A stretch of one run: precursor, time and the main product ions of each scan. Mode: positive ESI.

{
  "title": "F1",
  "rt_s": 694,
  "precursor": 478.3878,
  "peak_mz": [478.3865,413.2646,88.1133],
  "rel": [25,16,100]
}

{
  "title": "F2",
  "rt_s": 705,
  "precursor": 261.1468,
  "peak_mz": [226.1837,220.0544,219.0611,218.0699,216.0966,201.0964,196.0578,196.0178,178.0478,177.0408,177.0066,159.0415,159.0124,158.0118,143.1519,143.1169,143.0844],
  "rel": [5,4,7,3,3,12,4,3,4,4,4,4,3,5,100,91,5]
}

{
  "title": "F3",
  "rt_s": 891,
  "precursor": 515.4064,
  "peak_mz": [515.4127,498.4710,455.2208,437.2168,414.2628,342.9662,329.2119,260.9642,178.9579,161.0259,143.0148,125.1070,88.1143,88.1106,55.0214],
  "rel": [100,5,15,10,7,5,37,9,13,4,31,6,2,1,5]
}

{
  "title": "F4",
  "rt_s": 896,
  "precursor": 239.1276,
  "peak_mz": [197.1343,197.0907,170.0805,163.0743,155.0432,154.0878,152.0761,128.0349,127.0496,105.0346,59.0520],
  "rel": [5,16,15,100,20,6,4,5,10,4,8]
}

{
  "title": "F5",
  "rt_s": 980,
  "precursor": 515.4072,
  "peak_mz": [515.4091,455.2148,437.2054,414.2611,342.9677,329.2122,260.9652,203.0713,178.9604,161.0260,143.0148,125.1070,115.0193,88.1129,59.0630],
  "rel": [100,12,5,4,7,26,12,2,7,4,35,7,1,3,2]
}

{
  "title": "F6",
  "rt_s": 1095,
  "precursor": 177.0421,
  "peak_mz": [177.0427,175.0627,168.0276,159.0286,158.0096,153.0058,150.0211,149.0215,140.1244,140.0670,134.9936,124.0799,119.0856,116.9876,98.9744,56.9649],
  "rel": [63,6,6,43,83,48,10,63,25,20,50,19,51,62,100,26]
}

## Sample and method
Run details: run type: pooled QC
Data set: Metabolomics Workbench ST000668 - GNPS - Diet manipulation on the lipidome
